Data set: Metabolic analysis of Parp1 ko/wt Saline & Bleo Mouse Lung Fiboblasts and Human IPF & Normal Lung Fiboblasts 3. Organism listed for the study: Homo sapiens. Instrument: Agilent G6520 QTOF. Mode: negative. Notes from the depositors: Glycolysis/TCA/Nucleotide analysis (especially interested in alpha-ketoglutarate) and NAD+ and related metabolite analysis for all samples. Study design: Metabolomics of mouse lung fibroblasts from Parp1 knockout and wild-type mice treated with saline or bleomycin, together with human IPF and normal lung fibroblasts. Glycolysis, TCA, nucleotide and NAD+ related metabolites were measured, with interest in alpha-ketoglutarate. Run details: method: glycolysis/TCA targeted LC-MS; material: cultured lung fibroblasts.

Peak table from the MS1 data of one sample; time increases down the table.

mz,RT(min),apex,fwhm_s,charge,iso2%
118.053,8.61,7.8e2,22,-,-
193.059,8.62,1.6e3,20,-,-
253.216,8.62,1.4e3,63,-,-
215.034,8.62,7.9e2,18,-,-
311.170,8.62,7.9e2,58,-,-
371.081,8.62,7.8e2,13,-,-
414.069,8.64,1.8e3,12,-,-
161.046,8.64,9.9e2,9,-,-
286.101,8.64,8.5e2,24,-,-
135.137,8.64,8.2e2,10,-,-
495.185,8.66,2.4e3,10,1,-
306.047,8.66,2.0e3,12,-,-
184.097,8.66,1.3e3,33,-,-
885.544,8.66,1.3e3,50,1,-
182.074,8.66,1.1e3,15,-,-
364.087,8.66,9.2e2,17,-,-
331.128,8.66,9.1e2,15,-,-
482.118,8.67,2.9e3,40,-,-
578.191,8.67,1.2e3,22,-,-
347.005,8.67,1.1e3,8,-,-
121.034,8.67,9.5e2,11,-,-
665.216,8.67,8.2e2,7,-,-
247.040,8.69,2.5e3,22,-,-
389.206,8.69,2.4e3,34,1,-
639.294,8.69,1.9e3,20,-,-
405.204,8.69,1.2e3,16,-,-
391.282,8.69,1.2e3,24,-,-
381.108,8.71,3.1e3,19,1,-
392.271,8.71,1.3e3,7,-,-
682.591,8.71,1.2e3,16,-,-
177.040,8.71,9.5e2,16,-,-
171.099,8.72,1.1e3,16,-,-
791.228,8.74,9.5e2,38,-,-
669.204,8.74,9.3e2,21,-,-
269.242,8.74,8.1e2,20,-,-
727.163,8.77,1.4e3,59,-,-
889.325,8.77,1.1e3,19,1,-
602.148,8.79,3.5e3,25,1,30
189.090,8.79,1.2e3,9,-,-
130.086,8.79,1.0e3,24,-,-
631.148,8.79,9.9e2,10,-,-
1046.008,8.79,8.9e2,90,-,-
896.040,8.81,2.4e3,8,-,-
852.180,8.81,1.5e3,29,1,-
721.498,8.81,7.8e2,36,-,-
117.055,8.82,2.8e3,46,-,-
631.154,8.84,1.0e3,9,-,-
1102.207,8.86,1.3e3,51,-,-
222.136,8.86,8.0e2,8,-,-
503.048,8.87,1.1e3,7,-,-
1195.655,8.89,1.0e3,16,1,83
753.189,8.89,8.5e2,16,-,-
347.000,8.91,3.6e3,23,-,-
977.193,8.91,1.5e3,53,-,-
1008.015,8.91,8.9e2,21,-,-
348.996,8.92,3.4e3,20,1,-
979.188,8.92,8.1e2,27,-,-
983.990,8.94,1.7e3,12,-,-
269.247,8.94,8.3e2,34,-,-
1127.643,8.94,7.9e2,6,-,-
1104.204,8.96,8.1e2,30,-,-
1146.110,8.97,7.8e2,47,-,-
158.081,8.99,1.0e3,31,-,-
502.048,9.02,2.4e3,39,-,-
1189.634,9.04,1.7e3,9,-,-
628.058,9.04,1.0e3,25,-,-
1127.623,9.04,9.2e2,5,1,-
693.972,9.04,8.6e2,62,-,-
303.231,9.06,7.9e2,9,-,-
983.998,9.09,1.8e3,26,-,-
121.032,9.11,1.3e3,30,-,-
995.024,9.11,1.2e3,41,-,-
780.025,9.11,1.1e3,35,-,-
583.084,9.11,8.4e2,11,-,-
1002.110,9.12,3.0e3,33,-,-
753.074,9.12,2.8e3,35,1,14
896.034,9.14,3.8e3,20,1,-
503.043,9.14,1.9e3,38,-,-
1005.978,9.14,1.4e3,18,-,-
785.981,9.14,1.2e3,5,-,-
171.102,9.14,9.2e2,43,-,-
999.606,9.16,8.7e2,20,-,-
842.582,9.16,7.9e2,14,-,-
936.598,9.17,2.4e3,24,2,-
938.095,9.17,1.0e3,25,2,-
603.954,9.17,8.1e2,21,-,-
752.077,9.19,3.8e3,37,-,-
1003.105,9.19,2.3e3,30,-,-
627.063,9.19,1.5e3,35,-,-
127.006,9.21,3.2e3,32,-,-
375.038,9.21,1.1e3,26,-,-
1189.632,9.22,2.1e3,16,1,-
1190.136,9.22,1.3e3,27,-,-
1063.111,9.24,3.8e3,29,2,-
630.176,9.24,3.1e3,54,-,-
1003.208,9.24,1.9e3,37,-,-
875.589,9.24,1.5e3,17,1,-
494.241,9.26,2.5e3,16,-,-
1000.605,9.26,8.7e2,9,-,-
252.020,9.27,1.1e3,19,-,-
879.088,9.27,1.1e3,30,-,-
174.023,9.27,9.0e2,18,-,-
495.244,9.32,9.1e2,19,-,-
375.034,9.32,8.6e2,16,-,-
1021.091,9.34,1.1e3,49,-,-
405.207,9.34,9.4e2,14,-,-
628.054,9.34,9.2e2,9,-,-
176.043,9.36,9.5e2,44,-,-
121.030,9.37,1.8e3,41,-,-
376.033,9.37,1.3e3,39,-,-
125.111,9.37,1.1e3,10,-,-
116.970,9.39,9.3e2,18,-,-
146.025,9.39,8.1e2,7,-,-
896.044,9.41,3.2e3,23,-,-
178.050,9.41,2.9e3,52,-,-
959.982,9.41,2.2e3,77,-,-
261.060,9.41,1.3e3,10,-,-
898.068,9.41,9.7e2,51,-,-
340.992,9.41,8.9e2,13,-,-
168.015,9.41,8.6e2,15,-,-
152.003,9.42,1.6e3,20,-,-
305.034,9.42,9.3e2,15,-,-
167.021,9.42,9.1e2,19,-,-
787.029,9.44,1.1e3,55,-,-
223.017,9.44,8.3e2,17,-,-
771.060,9.47,1.7e3,54,1,-
646.045,9.47,1.2e3,26,-,-
193.054,9.47,1.1e3,26,-,-
144.066,9.49,1.1e3,17,-,-
178.046,9.51,2.3e3,9,-,-
1031.014,9.51,1.0e3,86,-,-
74.025,9.52,3.2e3,30,-,-
468.103,9.52,2.9e3,75,-,-
537.005,9.52,1.4e3,30,-,-
285.101,9.52,1.4e3,69,-,-
842.587,9.52,8.8e2,50,-,-
631.154,9.52,8.4e2,8,-,-
521.031,9.54,2.4e3,36,1,-
171.137,9.54,1.4e3,48,-,-
787.038,9.54,1.1e3,9,-,-
912.051,9.54,1.0e3,35,-,-
196.027,9.54,1.0e3,16,-,-
129.041,9.54,7.9e2,10,-,-
175.086,9.57,2.4e3,17,-,-
811.530,9.57,1.6e3,47,-,-
222.134,9.57,1.0e3,33,-,-
127.004,9.57,9.6e2,6,-,-
603.151,9.59,8.3e2,17,-,-
299.102,9.61,2.9e3,38,-,-
470.102,9.61,2.0e3,67,-,-
241.216,9.61,1.8e3,72,-,-
373.174,9.61,1.5e3,13,-,-
647.157,9.61,1.4e3,32,1,-
837.545,9.61,9.0e2,36,-,-
279.233,9.62,8.7e2,11,-,-
649.228,9.64,2.2e3,23,-,-
143.107,9.64,1.2e3,86,-,-
813.540,9.66,9.9e2,21,-,-
116.072,9.66,9.7e2,78,-,-
129.045,9.66,9.6e2,7,-,-
171.100,9.66,9.4e2,7,-,-
286.977,9.67,2.7e3,51,-,-
253.216,9.67,1.3e3,47,-,-
144.065,9.67,9.5e2,17,-,-
373.177,9.69,1.4e3,18,1,-
394.228,9.71,1.7e3,18,1,-
308.031,9.71,1.3e3,37,-,-
811.281,9.71,1.3e3,23,-,-
292.059,9.72,2.6e3,19,1,-
130.086,9.72,1.2e3,49,-,-
299.002,9.72,1.1e3,69,-,-
665.215,9.72,9.1e2,35,-,-
329.084,9.74,1.3e3,22,-,-
242.078,9.74,9.1e2,24,-,-
329.087,9.76,1.2e3,16,-,-
313.113,9.77,3.1e3,19,-,-
791.229,9.77,1.6e3,59,1,-
320.156,9.77,1.0e3,21,-,-
132.085,9.79,1.8e3,38,-,-
264.106,9.79,1.2e3,9,-,-
305.030,9.79,9.9e2,16,-,-
881.024,9.81,1.8e3,175,-,-
303.232,9.81,8.1e2,34,-,-
189.086,9.82,8.7e2,9,-,-
540.140,9.84,7.9e2,51,-,-
167.026,9.87,8.0e2,15,-,-
785.979,9.89,1.3e3,3,-,-
223.026,9.89,8.4e2,22,-,-
218.992,9.91,8.2e2,11,-,-
490.148,9.94,2.3e3,32,-,-
227.201,9.94,1.3e3,19,-,-
279.231,9.94,9.5e2,35,-,-
332.058,9.96,1.1e3,36,-,-
227.069,9.96,9.6e2,15,-,-
205.017,9.97,9.2e2,11,-,-
171.137,9.99,1.4e3,32,-,-
515.287,9.99,8.3e2,7,-,-
405.203,10.01,2.1e3,50,-,-
305.042,10.01,1.1e3,8,-,-
665.209,10.01,8.0e2,7,-,-
176.042,10.02,9.8e2,41,-,-
171.100,10.02,9.1e2,19,-,-
144.064,10.06,9.8e2,25,-,-
130.087,10.06,9.0e2,32,-,-
136.892,10.07,9.0e2,46,-,-
515.284,10.07,7.8e2,20,-,-
235.040,10.09,9.0e2,33,-,-
284.269,10.09,8.0e2,8,-,-
401.111,10.11,1.4e3,25,-,-
284.266,10.12,1.0e3,17,-,-
215.038,10.12,8.9e2,8,-,-
264.107,10.14,2.4e3,18,-,-
217.003,10.16,3.7e3,115,-,-
134.894,10.16,1.7e3,44,-,-
780.027,10.16,1.2e3,40,-,-
176.044,10.16,9.0e2,25,-,-
381.107,10.16,8.1e2,11,-,-
205.020,10.21,9.3e2,13,-,-
196.031,10.21,8.6e2,12,-,-
305.038,10.22,1.6e3,22,-,-
263.068,10.22,8.7e2,17,-,-
835.527,10.22,8.3e2,27,-,-
842.597,10.22,8.0e2,15,-,-
268.075,10.24,1.7e3,43,-,-
554.138,10.24,1.4e3,22,-,-
345.089,10.26,8.4e2,6,-,-
217.006,10.27,3.2e3,54,-,-
264.109,10.31,2.7e3,30,-,-
263.058,10.31,1.0e3,9,-,-
407.201,10.31,1.0e3,30,-,-
831.958,10.31,9.6e2,28,2,-
366.140,10.31,9.3e2,8,-,-
783.899,10.32,1.4e3,19,2,-
325.016,10.32,1.1e3,21,-,-
757.923,10.32,9.6e2,7,2,-
297.097,10.34,2.7e3,21,-,-
227.199,10.34,1.2e3,13,-,-
757.936,10.34,8.1e2,8,-,-
467.099,10.36,3.1e3,21,-,-
394.159,10.36,2.1e3,33,-,-
830.951,10.36,1.1e3,28,2,-
932.993,10.36,8.1e2,17,2,-
303.050,10.37,3.5e3,47,-,-
776.404,10.37,2.3e3,16,2,-
305.044,10.37,1.7e3,19,-,-
768.528,10.37,1.2e3,35,-,-
742.216,10.37,1.1e3,30,-,-
227.109,10.37,1.0e3,14,-,-
137.035,10.37,9.7e2,9,-,-
543.257,10.37,8.6e2,28,-,-
425.109,10.37,8.3e2,15,-,-
466.106,10.39,1.8e3,22,-,-
339.055,10.39,1.8e3,17,-,-
250.091,10.41,1.5e3,24,-,-
1031.014,10.41,8.9e2,55,-,-
187.103,10.41,8.9e2,39,-,-
430.131,10.41,8.6e2,17,-,-
284.269,10.41,8.2e2,5,-,-
932.492,10.41,8.1e2,26,-,-
137.034,10.42,1.0e3,40,-,-
350.016,10.42,8.1e2,11,-,-
775.902,10.44,2.7e3,17,-,-
785.407,10.44,1.0e3,16,-,-
203.020,10.46,3.7e3,55,-,-
361.044,10.46,3.6e3,14,1,-
195.037,10.46,9.9e2,8,-,-
382.099,10.46,8.4e2,16,-,-
878.446,10.46,8.0e2,16,-,-
429.122,10.47,3.7e3,24,-,-
880.262,10.47,1.2e3,16,1,-
305.039,10.49,1.3e3,11,-,-
940.997,10.49,1.1e3,29,-,-
682.590,10.49,8.7e2,18,1,51
451.085,10.51,3.0e3,16,-,-
419.004,10.51,1.3e3,17,-,-
201.057,10.52,1.8e3,16,-,-
395.099,10.52,1.6e3,49,-,-
205.017,10.52,1.4e3,27,-,-
115.023,10.52,1.2e3,13,-,-
476.959,10.52,9.4e2,14,-,-
301.053,10.52,7.9e2,12,-,-
245.093,10.54,1.9e3,36,-,-
509.039,10.54,1.4e3,10,-,-
566.999,10.54,1.2e3,27,-,-
309.080,10.54,9.0e2,10,-,-
440.055,10.54,8.5e2,16,-,-
426.042,10.54,7.9e2,22,-,-
260.978,10.56,1.3e3,17,-,-
626.955,10.56,1.1e3,19,-,-
569.000,10.56,9.5e2,21,-,-
425.104,10.56,8.5e2,12,-,-
152.997,10.57,1.3e3,19,-,-
95.025,10.59,9.7e2,15,-,-
684.914,10.59,8.8e2,25,-,-
759.148,10.61,2.1e3,41,1,-
163.990,10.61,1.3e3,24,-,-
131.150,10.61,1.1e3,20,-,-
286.931,10.61,8.4e2,21,-,-
227.102,10.61,8.1e2,17,-,-
183.963,10.62,1.8e3,18,-,-
161.993,10.64,3.2e3,25,-,-
143.108,10.64,8.2e2,8,-,-
187.044,10.66,1.4e3,25,-,-
509.043,10.66,1.3e3,24,-,-
283.083,10.66,1.1e3,19,-,-
309.083,10.66,1.1e3,5,-,-
325.017,10.69,1.1e3,15,-,-
357.839,10.69,1.0e3,23,-,-
509.829,10.69,9.5e2,10,-,-
682.919,10.69,7.9e2,24,-,-
261.129,10.71,1.3e3,15,-,-
269.978,10.71,1.1e3,25,-,-
305.035,10.71,1.0e3,7,-,-
355.840,10.71,9.2e2,21,-,-
186.044,10.71,8.8e2,18,-,-
368.085,10.72,9.4e2,24,-,-
320.936,10.72,8.7e2,13,-,-
445.249,10.72,8.5e2,34,-,-
212.020,10.74,3.8e3,32,-,-
333.960,10.74,1.2e3,29,-,-
95.024,10.74,9.3e2,32,-,-
624.957,10.74,9.0e2,21,-,-
761.146,10.76,1.6e3,42,-,-
132.012,10.76,1.5e3,45,-,-
172.955,10.76,1.2e3,6,-,-
407.276,10.77,8.8e2,38,-,-
482.790,10.79,9.3e2,29,-,-
801.620,10.79,7.9e2,23,-,-
563.795,10.81,2.5e3,26,-,-
983.995,10.81,1.4e3,139,-,-
1007.996,10.81,1.0e3,17,-,-
693.971,10.81,8.4e2,20,-,-
132.047,10.82,3.1e3,42,-,-
681.708,10.82,3.0e3,22,-,-
507.834,10.82,2.2e3,25,-,-
623.749,10.82,2.1e3,26,-,-
263.052,10.82,1.6e3,38,-,-
422.833,10.82,1.2e3,24,-,-
183.962,10.82,1.2e3,21,-,-
241.216,10.82,9.8e2,22,-,-
795.627,10.82,9.2e2,21,-,-
445.881,10.84,3.5e3,28,-,-
250.040,10.84,9.8e2,31,-,-
538.750,10.84,9.7e2,30,-,-
449.875,10.86,2.4e3,29,-,-
621.753,10.86,2.2e3,25,-,-
679.711,10.86,2.1e3,24,-,-
273.013,10.86,1.9e3,36,-,-
391.917,10.86,1.7e3,29,-,-
797.624,10.86,1.6e3,19,-,-
664.195,10.86,1.3e3,15,-,-
152.996,10.86,1.2e3,17,-,-
270.977,10.86,1.0e3,22,-,-
540.746,10.86,9.3e2,16,-,-
743.662,10.86,8.1e2,28,-,-
509.833,10.86,8.0e2,22,-,-
208.934,10.87,2.2e3,26,-,-
572.298,10.87,2.0e3,14,1,-
973.500,10.87,2.0e3,24,1,86
739.667,10.87,1.8e3,26,-,-
971.501,10.87,1.8e3,24,1,-
683.707,10.87,1.6e3,26,-,-
741.665,10.87,1.6e3,26,-,-
625.747,10.87,1.3e3,21,-,-
561.796,10.87,1.3e3,29,-,-
304.931,10.87,9.5e2,23,-,-
857.581,10.87,9.3e2,16,-,-
258.923,10.87,9.0e2,29,-,-
582.256,10.89,3.9e3,15,1,37
505.836,10.89,3.4e3,26,-,-
191.003,10.89,2.0e3,35,-,-
503.839,10.89,1.9e3,30,-,-
565.792,10.89,1.9e3,28,-,-
172.957,10.89,1.2e3,24,-,-
977.495,10.89,1.1e3,26,-,-
722.151,10.89,1.1e3,14,-,-
222.011,10.89,8.7e2,9,-,-
437.264,10.89,8.5e2,10,-,-
604.236,10.91,3.3e3,15,1,39
268.083,10.91,1.1e3,29,-,-
720.153,10.91,1.1e3,14,-,-
619.756,10.91,1.0e3,21,-,-
480.794,10.91,1.0e3,31,-,-
855.584,10.91,9.5e2,24,-,-
567.790,10.91,9.4e2,22,-,-
662.196,10.92,1.6e3,15,-,-
799.622,10.92,1.4e3,21,-,-
737.669,10.92,1.4e3,25,-,-
969.505,10.92,1.1e3,29,-,-
160.997,10.92,1.0e3,16,-,-
305.034,10.92,9.4e2,5,-,-
677.711,10.92,9.0e2,28,-,-
546.280,10.94,2.5e3,18,1,-
626.224,10.94,9.9e2,11,-,-
780.087,10.94,8.9e2,10,-,-
426.159,10.94,8.4e2,35,-,-
1031.453,10.94,8.2e2,19,-,-
778.108,10.94,7.9e2,20,-,-
1176.242,10.94,7.8e2,10,1,-
217.004,10.96,2.6e3,25,-,-
